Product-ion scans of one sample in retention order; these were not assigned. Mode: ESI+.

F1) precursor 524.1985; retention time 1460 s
184.001 (239)  446.175 (53)  447.108 (635)  469.195 (30)  479.387 (48)  506.408 (999)  507.538 (25)

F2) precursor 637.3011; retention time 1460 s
147.116 (24)  184.072 (69)  337.022 (104)  393.084 (224)  449.146 (37)  469.115 (64)  525.176 (469)  581.239 (999)  637.301 (652)

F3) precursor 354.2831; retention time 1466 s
103.048 (999)  175.046 (757)  266.966 (175)  309.240 (36)  336.414 (148)  337.246 (338)

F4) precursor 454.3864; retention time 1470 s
100.112 (90)  123.079 (33)  123.116 (31)  126.103 (32)  133.086 (30)  144.100 (30)  184.074 (39)  313.271 (65)  346.381 (28)  373.777 (31)  395.313 (109)  454.386 (999)

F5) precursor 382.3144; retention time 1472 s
103.033 (999)  119.038 (25)  170.084 (25)  175.092 (692)  266.216 (47)  267.181 (31)  278.113 (25)  294.223 (28)  297.079 (21)  309.241 (23)  316.285 (23)  319.204 (74)  322.346 (90)  324.212 (47)  326.266 (23)  329.298 (20)  337.254 (298)  340.230 (27)  346.211 (55)  348.295 (22)  364.289 (626)  365.346 (167)

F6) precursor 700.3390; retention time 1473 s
184.062 (82)  392.372 (67)  484.358 (35)  515.418 (54)  558.486 (27)  559.526 (117)  599.237 (30)  602.540 (80)  615.091 (29)  619.450 (27)  640.510 (29)  641.411 (192)  642.398 (65)  644.529 (37)  650.314 (32)  654.484 (103)  655.367 (999)  656.494 (37)  657.580 (41)  668.540 (57)  682.549 (294)  683.595 (131)

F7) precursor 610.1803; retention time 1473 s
149.044 (185)  167.054 (35)  184.072 (187)  185.076 (23)  221.083 (284)  225.041 (27)  239.093 (154)  266.997 (49)  281.049 (174)  285.008 (367)  299.060 (206)  344.975 (51)  355.068 (999)  400.982 (131)  415.033 (89)  418.994 (75)  425.325 (21)

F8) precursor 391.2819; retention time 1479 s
113.083 (310)  148.989 (999)  167.062 (208)  260.983 (195)  279.165 (993)  355.399 (22)  373.367 (97)

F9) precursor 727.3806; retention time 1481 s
369.155 (61)  370.252 (89)  537.450 (26)  585.630 (23)  586.480 (32)  628.524 (23)  629.535 (133)  653.347 (146)  654.384 (790)  655.316 (53)  667.491 (56)  668.513 (66)  669.401 (999)  670.306 (30)  691.551 (22)  695.521 (26)  709.490 (129)  710.625 (47)

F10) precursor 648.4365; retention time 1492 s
127.032 (84)  135.080 (48)  184.072 (31)  185.097 (187)  261.104 (148)  419.350 (81)  545.374 (533)  561.368 (67)  604.447 (999)

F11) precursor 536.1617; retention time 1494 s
104.106 (210)  147.065 (41)  149.044 (561)  167.054 (129)  184.072 (49)  221.083 (124)  223.062 (99)  225.042 (39)  239.094 (63)  281.050 (800)  299.060 (999)  302.906 (27)  320.919 (43)  326.964 (55)  341.016 (107)  344.974 (248)  358.842 (36)  359.026 (148)  415.034 (449)  417.854 (147)  476.868 (135)  503.106 (25)

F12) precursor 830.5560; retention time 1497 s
183.975 (135)  341.331 (46)  496.397 (20)  620.520 (21)  645.587 (52)  653.469 (29)  671.525 (59)  672.539 (57)  674.451 (47)  686.477 (21)  689.514 (228)  690.494 (329)  794.636 (207)  812.547 (999)  813.424 (74)

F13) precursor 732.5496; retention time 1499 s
184.009 (999)  184.806 (37)  547.572 (75)  591.572 (56)  634.441 (30)  648.697 (22)  651.487 (25)  672.689 (41)  674.603 (43)  687.480 (45)  688.674 (37)  700.540 (56)  714.576 (145)  715.598 (81)

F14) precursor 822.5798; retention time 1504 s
183.989 (118)  637.523 (58)  650.450 (999)  651.288 (25)  681.601 (31)  704.493 (205)  754.607 (184)  772.564 (503)  786.641 (106)  790.586 (255)  804.580 (509)  805.498 (28)

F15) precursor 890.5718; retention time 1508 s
184.065 (107)  506.419 (76)  688.637 (73)  705.632 (120)  716.509 (420)  717.491 (194)  724.556 (51)  728.507 (130)  742.550 (146)  746.561 (974)  749.581 (75)  754.556 (727)  760.540 (410)  772.539 (58)  790.667 (29)  803.680 (46)  836.562 (64)  840.561 (27)  854.633 (165)  858.690 (84)  872.656 (999)  873.791 (35)

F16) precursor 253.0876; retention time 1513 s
123.025 (36)  125.149 (59)  141.094 (35)  149.136 (38)  153.092 (36)  155.090 (61)  165.137 (41)  169.054 (125)  175.145 (42)  177.203 (53)  179.201 (68)  183.141 (39)  193.135 (221)  195.028 (553)  197.125 (64)  207.200 (109)  209.190 (47)  211.008 (904)  211.909 (44)  217.193 (282)  235.189 (999)  236.064 (69)

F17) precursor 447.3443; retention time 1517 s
85.072 (138)  99.138 (72)  141.055 (400)  149.000 (59)  167.025 (21)  178.165 (25)  287.976 (29)  289.089 (777)  294.351 (51)  307.151 (290)  343.122 (51)  363.049 (22)  371.344 (23)  384.330 (24)  387.217 (41)  389.312 (29)  402.340 (21)  411.039 (37)  429.279 (323)  430.457 (103)  431.124 (999)

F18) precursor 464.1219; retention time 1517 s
99.043 (26)  100.112 (83)  109.101 (35)  117.900 (21)  123.116 (29)  137.059 (26)  139.075 (50)  151.077 (24)  177.090 (79)  178.093 (28)  179.070 (30)  215.855 (20)  292.298 (76)  310.311 (37)  404.354 (28)  417.371 (43)  427.354 (45)  428.360 (40)  440.682 (21)  445.365 (999)  446.368 (547)

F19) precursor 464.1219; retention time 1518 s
177.132 (47)  334.294 (22)  399.363 (22)  400.430 (35)  401.343 (22)  403.406 (42)  404.337 (46)  417.458 (67)  418.487 (60)  419.343 (110)  427.394 (65)  428.512 (96)  445.432 (595)  446.496 (999)  447.193 (310)

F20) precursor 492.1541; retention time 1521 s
141.078 (49)  403.363 (27)  429.217 (42)  431.455 (23)  434.382 (22)  447.335 (999)  456.506 (20)  474.388 (332)  475.452 (36)

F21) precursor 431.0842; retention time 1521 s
98.984 (683)  149.044 (295)  150.042 (33)  151.041 (96)  167.054 (66)  208.952 (216)  210.949 (114)  225.041 (48)  227.038 (31)  311.293 (234)  312.296 (44)  318.924 (22)  320.917 (36)  326.983 (40)  341.016 (140)  342.016 (150)  343.014 (636)  344.996 (24)  359.026 (203)  360.027 (243)  361.024 (999)  431.084 (163)

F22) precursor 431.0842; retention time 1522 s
208.851 (29)  236.996 (41)  311.266 (122)  312.344 (33)  318.907 (102)  320.906 (223)  340.996 (154)  341.964 (149)  342.991 (999)  361.057 (28)  367.294 (21)  371.166 (25)  386.252 (22)  413.247 (58)  414.923 (94)

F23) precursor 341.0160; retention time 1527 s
97.118 (118)  123.103 (89)  137.126 (83)  153.189 (79)  209.171 (132)  235.182 (70)  267.187 (404)  271.147 (100)  280.197 (70)  281.244 (507)  285.251 (392)  295.160 (129)  296.268 (144)  299.260 (415)  305.090 (240)  309.210 (93)  313.255 (95)  322.364 (178)  323.238 (999)  324.187 (243)  324.996 (220)  325.966 (96)

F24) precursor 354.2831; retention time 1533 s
103.048 (999)  175.043 (696)  266.974 (140)  309.298 (46)  336.338 (102)  337.224 (342)

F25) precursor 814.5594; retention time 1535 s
184.080 (24)  627.566 (29)  628.702 (56)  629.589 (999)  630.589 (21)  655.584 (51)  673.515 (391)  778.565 (41)  796.535 (259)

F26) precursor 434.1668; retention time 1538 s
237.001 (303)  385.102 (999)  416.937 (302)

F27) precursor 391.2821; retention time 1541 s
113.087 (336)  148.989 (984)  166.997 (237)  261.098 (214)  279.136 (999)  331.402 (22)  373.356 (134)  374.377 (21)

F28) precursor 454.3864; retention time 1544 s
95.023 (70)  107.048 (24)  135.032 (999)  391.274 (495)  409.384 (144)  436.353 (74)  437.396 (29)

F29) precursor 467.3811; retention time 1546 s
95.085 (48)  109.101 (145)  123.116 (36)  155.009 (36)  249.817 (26)  257.306 (21)  294.313 (183)  295.317 (999)  299.355 (24)  312.322 (50)  313.328 (370)  339.109 (23)  392.282 (25)  393.293 (103)  408.719 (24)  434.789 (20)  449.321 (138)  457.707 (22)

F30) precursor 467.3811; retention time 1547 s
150.981 (31)  295.346 (29)  296.249 (21)  313.302 (229)  377.175 (20)  379.407 (24)  390.367 (27)  393.346 (22)  404.079 (41)  407.301 (89)  409.285 (35)  421.471 (24)  422.290 (65)  424.389 (49)  431.366 (28)  435.417 (21)  448.306 (52)  449.303 (999)  450.321 (115)  458.827 (24)

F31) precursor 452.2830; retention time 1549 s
258.313 (90)  298.304 (21)  311.205 (22)  317.250 (26)  367.289 (22)  378.405 (20)  388.279 (21)  389.278 (158)  392.411 (57)  394.340 (31)  407.185 (999)  408.059 (27)  409.442 (31)  417.304 (21)  434.222 (466)  435.325 (264)

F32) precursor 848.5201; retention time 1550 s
95.085 (30)  107.048 (32)  109.101 (37)  121.064 (83)  123.080 (22)  123.115 (22)  124.999 (60)  129.054 (27)  149.058 (45)  159.079 (55)  163.074 (149)  165.090 (25)  177.090 (33)  184.072 (999)  185.075 (74)  187.074 (53)  205.084 (27)  223.096 (21)  310.310 (28)  341.303 (169)  395.312 (77)  563.396 (31)

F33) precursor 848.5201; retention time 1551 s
341.312 (153)  533.503 (428)  545.463 (154)  563.417 (169)  571.529 (557)  577.552 (228)  656.530 (221)  668.452 (250)  674.580 (190)  676.575 (171)  686.529 (247)  689.641 (133)  694.513 (624)  704.559 (326)  707.629 (629)  712.590 (157)  718.606 (162)  730.644 (141)  798.800 (135)  812.584 (135)  816.664 (186)  830.605 (999)

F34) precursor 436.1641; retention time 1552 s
100.074 (20)  237.056 (97)  238.071 (56)  239.076 (163)  343.345 (39)  344.334 (24)  385.301 (27)  386.417 (60)  387.155 (999)  391.278 (457)  417.415 (65)  418.510 (181)  419.201 (267)

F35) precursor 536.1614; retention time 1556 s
100.112 (24)  104.107 (36)  147.065 (51)  149.044 (582)  167.054 (133)  221.083 (129)  223.062 (92)  225.042 (45)  239.093 (60)  281.050 (773)  283.029 (20)  299.060 (999)  320.917 (41)  326.964 (53)  341.016 (101)  344.974 (252)  358.843 (32)  359.026 (163)  415.034 (444)  417.855 (125)  451.858 (21)  476.868 (124)

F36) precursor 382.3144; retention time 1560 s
103.053 (999)  175.051 (554)  194.108 (23)  267.277 (26)  269.257 (34)  270.221 (23)  283.185 (25)  285.260 (38)  319.143 (48)  322.272 (89)  323.285 (38)  324.185 (39)  326.257 (23)  336.696 (63)  337.328 (354)  338.348 (26)  339.654 (25)  346.260 (23)  347.243 (35)  350.311 (23)  364.272 (444)  365.301 (108)

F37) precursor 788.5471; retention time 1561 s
183.992 (71)  603.611 (999)  615.603 (28)  647.546 (294)  756.583 (105)  770.578 (256)

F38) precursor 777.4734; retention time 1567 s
184.108 (140)  392.328 (67)  461.290 (63)  521.432 (79)  591.931 (84)  592.593 (604)  619.507 (52)  623.649 (60)  636.564 (330)  637.675 (61)  653.632 (68)  679.699 (170)  696.501 (62)  714.648 (88)  717.536 (118)  719.558 (116)  733.681 (57)  734.718 (91)  741.519 (104)  745.514 (162)  759.572 (999)  760.595 (97)

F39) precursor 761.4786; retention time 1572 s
184.010 (163)  185.036 (42)  203.085 (76)  219.121 (999)  281.030 (26)  282.176 (28)  283.081 (29)  464.135 (26)  505.252 (30)  506.227 (35)  520.170 (32)  575.894 (35)  576.568 (101)  589.632 (49)  620.566 (32)  631.666 (21)  632.440 (57)  687.525 (37)  688.464 (154)  742.262 (21)  743.551 (191)  744.465 (257)

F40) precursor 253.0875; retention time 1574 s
95.031 (45)  97.021 (25)  109.048 (32)  121.087 (29)  123.078 (66)  125.051 (26)  137.124 (28)  151.187 (25)  169.042 (73)  175.042 (40)  179.052 (32)  189.197 (50)  193.038 (103)  195.096 (512)  197.096 (56)  207.257 (109)  210.941 (648)  211.941 (48)  217.192 (241)  225.127 (36)  235.137 (999)  236.057 (77)

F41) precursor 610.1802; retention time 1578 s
109.100 (34)  149.044 (160)  167.054 (38)  184.072 (72)  221.083 (268)  225.042 (22)  239.093 (122)  266.998 (48)  281.050 (146)  285.008 (284)  299.060 (170)  311.293 (110)  344.975 (47)  355.068 (999)  400.982 (112)  415.035 (98)  418.993 (72)  489.052 (21)

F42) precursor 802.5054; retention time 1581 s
183.945 (87)  463.204 (40)  505.373 (42)  603.488 (54)  617.496 (575)  625.496 (57)  630.475 (38)  643.567 (56)  661.460 (264)  679.521 (45)  702.551 (61)  704.741 (99)  715.500 (71)  716.708 (43)  743.794 (73)  758.775 (50)  759.621 (45)  766.504 (69)  770.482 (170)  783.528 (106)  784.547 (999)  785.602 (58)

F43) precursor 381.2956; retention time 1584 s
123.020 (29)  137.131 (26)  151.197 (29)  179.208 (30)  181.220 (28)  191.156 (37)  239.169 (40)  251.230 (32)  269.184 (68)  275.214 (27)  285.174 (35)  293.175 (32)  318.204 (29)  321.283 (197)  323.166 (37)  325.238 (292)  335.324 (37)  336.283 (94)  337.230 (29)  345.324 (72)  363.332 (999)  364.192 (82)

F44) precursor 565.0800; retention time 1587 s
184.178 (41)  341.364 (59)  357.412 (55)  358.186 (44)  365.304 (46)  371.030 (999)  393.316 (55)  419.507 (43)  435.137 (47)  460.156 (117)  477.437 (49)  483.390 (41)  491.249 (62)  505.412 (59)  507.379 (110)  509.344 (57)  519.590 (55)  529.573 (70)  546.680 (320)  547.474 (407)  548.489 (67)  549.240 (46)

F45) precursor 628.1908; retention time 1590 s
206.988 (76)  223.026 (349)  241.007 (52)  269.243 (44)  297.046 (59)  341.266 (768)  342.277 (240)  355.064 (250)  371.061 (999)  388.451 (37)  389.152 (77)  392.409 (33)  445.085 (325)  487.405 (48)  513.724 (42)  568.552 (33)  582.704 (38)  583.516 (48)  593.159 (342)  609.584 (56)  610.506 (239)  611.393 (115)

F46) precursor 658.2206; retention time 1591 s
206.977 (90)  207.982 (28)  209.076 (41)  223.031 (260)  224.045 (109)  225.021 (140)  297.049 (45)  299.109 (35)  355.080 (217)  356.059 (126)  357.089 (323)  371.122 (496)  372.093 (386)  373.121 (999)  429.161 (28)  431.072 (41)  445.138 (111)  446.167 (139)  447.117 (463)  579.154 (32)  595.078 (337)  640.491 (30)

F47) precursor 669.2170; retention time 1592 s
305.220 (262)  325.195 (182)  341.358 (397)  384.223 (148)  385.069 (221)  402.254 (147)  484.354 (582)  528.470 (211)  549.558 (165)  571.563 (602)  588.658 (225)  595.417 (156)  598.082 (294)  605.727 (153)  606.466 (293)  609.472 (417)  611.528 (250)  613.361 (794)  623.616 (199)  650.541 (876)  651.567 (999)  659.977 (322)

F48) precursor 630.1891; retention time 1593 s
207.050 (111)  223.032 (347)  224.120 (80)  225.038 (164)  239.199 (107)  289.282 (79)  341.403 (90)  345.427 (95)  355.105 (180)  356.168 (117)  357.068 (267)  371.130 (490)  372.111 (319)  373.126 (999)  392.306 (458)  446.198 (107)  447.233 (299)  567.450 (72)  595.251 (653)  611.629 (112)  612.482 (434)  613.510 (264)

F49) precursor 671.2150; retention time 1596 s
307.076 (416)  308.206 (305)  313.227 (271)  341.314 (196)  364.214 (272)  372.153 (131)  425.471 (150)  483.379 (184)  488.322 (168)  525.523 (183)  530.609 (200)  551.557 (155)  568.646 (123)  571.357 (140)  573.566 (481)  583.535 (144)  590.680 (137)  608.470 (165)  611.667 (161)  612.988 (555)  652.515 (736)  653.450 (999)

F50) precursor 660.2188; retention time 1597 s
209.030 (61)  222.990 (182)  223.998 (126)  224.968 (204)  226.054 (58)  355.038 (65)  356.058 (96)  357.031 (319)  357.995 (175)  359.105 (225)  371.077 (197)  372.079 (298)  373.073 (999)  374.073 (464)  375.065 (618)  447.094 (266)  448.135 (218)  449.080 (386)  596.301 (67)  597.160 (439)  642.593 (65)  651.144 (93)

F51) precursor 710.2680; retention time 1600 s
340.305 (144)  371.149 (198)  426.030 (225)  444.521 (139)  445.210 (261)  525.436 (366)  569.587 (455)  574.329 (187)  615.214 (143)  629.542 (206)  634.708 (171)  647.037 (250)  647.754 (487)  651.536 (141)  665.525 (407)  666.516 (202)  667.551 (338)  678.565 (463)  691.563 (475)  692.499 (999)  693.411 (391)  701.625 (223)

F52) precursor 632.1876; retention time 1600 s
222.975 (175)  225.030 (337)  227.121 (164)  357.142 (168)  371.152 (133)  372.341 (242)  373.158 (812)  374.208 (434)  375.162 (567)  392.258 (578)  393.304 (261)  447.203 (429)  448.187 (183)  449.122 (378)  491.443 (999)  569.431 (144)  574.500 (186)  596.366 (280)  597.233 (801)  613.720 (403)  614.464 (973)  615.389 (326)

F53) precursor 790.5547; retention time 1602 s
183.986 (53)  605.587 (999)  606.262 (40)  650.521 (127)  690.533 (157)  772.583 (422)

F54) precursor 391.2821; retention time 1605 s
85.096 (76)  113.060 (437)  141.053 (55)  148.948 (884)  166.952 (185)  232.999 (105)  251.142 (73)  260.986 (470)  279.117 (999)  289.010 (36)  373.338 (80)

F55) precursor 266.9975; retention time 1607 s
121.087 (40)  123.093 (124)  127.099 (33)  133.074 (36)  137.101 (30)  155.018 (115)  163.170 (34)  169.178 (90)  171.077 (34)  191.171 (31)  193.160 (34)  207.113 (92)  209.210 (110)  211.152 (243)  221.225 (80)  225.196 (72)  231.158 (117)  235.211 (43)  239.287 (32)  248.145 (40)  249.174 (999)  250.096 (77)

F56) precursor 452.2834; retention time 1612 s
111.106 (20)  151.078 (87)  184.062 (21)  191.131 (37)  239.157 (28)  258.276 (111)  279.328 (49)  347.157 (36)  378.262 (49)  389.213 (162)  392.403 (34)  394.350 (27)  395.284 (23)  397.204 (23)  407.262 (999)  408.222 (35)  417.238 (60)  418.352 (32)  419.456 (30)  422.468 (25)  434.288 (590)  435.413 (354)

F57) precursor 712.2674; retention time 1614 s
341.341 (134)  367.325 (146)  474.304 (149)  527.570 (174)  571.513 (999)  572.610 (163)  607.640 (119)  614.726 (220)  625.257 (118)  627.288 (184)  631.664 (162)  646.791 (165)  649.555 (248)  652.605 (434)  653.524 (130)  654.472 (282)  667.560 (125)  669.507 (179)  680.410 (127)  693.828 (145)  694.589 (969)  695.689 (362)

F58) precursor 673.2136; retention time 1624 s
341.392 (171)  381.303 (146)  387.235 (123)  399.264 (207)  400.393 (193)  531.460 (322)  532.457 (869)  551.163 (114)  574.485 (280)  575.514 (151)  578.181 (170)  597.709 (199)  613.216 (224)  614.092 (164)  615.227 (203)  629.352 (193)  637.402 (124)  638.476 (549)  641.567 (190)  654.502 (348)  655.556 (999)  656.463 (513)

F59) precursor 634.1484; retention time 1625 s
392.352 (237)  493.495 (222)  536.437 (178)  577.417 (179)  602.461 (213)  615.742 (683)  616.570 (598)  617.523 (999)

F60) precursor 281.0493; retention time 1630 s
105.048 (49)  113.118 (50)  123.161 (91)  150.943 (44)  153.132 (61)  155.111 (38)  167.173 (39)  169.149 (51)  179.115 (38)  193.169 (37)  197.209 (78)  205.100 (42)  207.107 (70)  221.071 (75)  223.187 (110)  235.171 (107)  236.044 (44)  239.141 (88)  245.125 (201)  253.225 (52)  263.249 (999)  264.236 (56)

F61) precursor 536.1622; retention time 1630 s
147.065 (28)  149.044 (560)  167.054 (103)  221.083 (118)  223.062 (103)  225.042 (46)  239.094 (58)  281.050 (758)  299.060 (999)  320.918 (26)  326.963 (65)  341.016 (97)  344.975 (215)  355.068 (24)  358.842 (28)  359.027 (162)  415.035 (463)  417.856 (95)  476.869 (95)  503.104 (25)

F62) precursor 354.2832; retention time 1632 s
103.099 (999)  175.065 (711)  266.981 (360)  285.019 (21)  309.194 (35)  336.395 (115)  337.266 (352)  339.190 (30)

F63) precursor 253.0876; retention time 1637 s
59.091 (311)  97.072 (24)  121.040 (26)  123.114 (26)  137.096 (26)  155.068 (44)  167.092 (23)  169.034 (62)  175.147 (53)  177.049 (54)  179.117 (36)  193.106 (95)  195.076 (620)  195.962 (29)  197.015 (116)  207.181 (122)  208.227 (36)  209.146 (56)  210.983 (818)  217.177 (106)  235.139 (999)  236.030 (49)

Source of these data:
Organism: Mus musculus
MS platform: LTQ Orbitrap Velos Pro
Preparation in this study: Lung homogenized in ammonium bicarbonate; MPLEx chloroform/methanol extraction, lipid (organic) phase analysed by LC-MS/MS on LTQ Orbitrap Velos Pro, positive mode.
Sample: method: lipidomics LC-MS/MS positive mode, LTQ Orbitrap Velos Pro; material: lung; time: 7 days
Dataset: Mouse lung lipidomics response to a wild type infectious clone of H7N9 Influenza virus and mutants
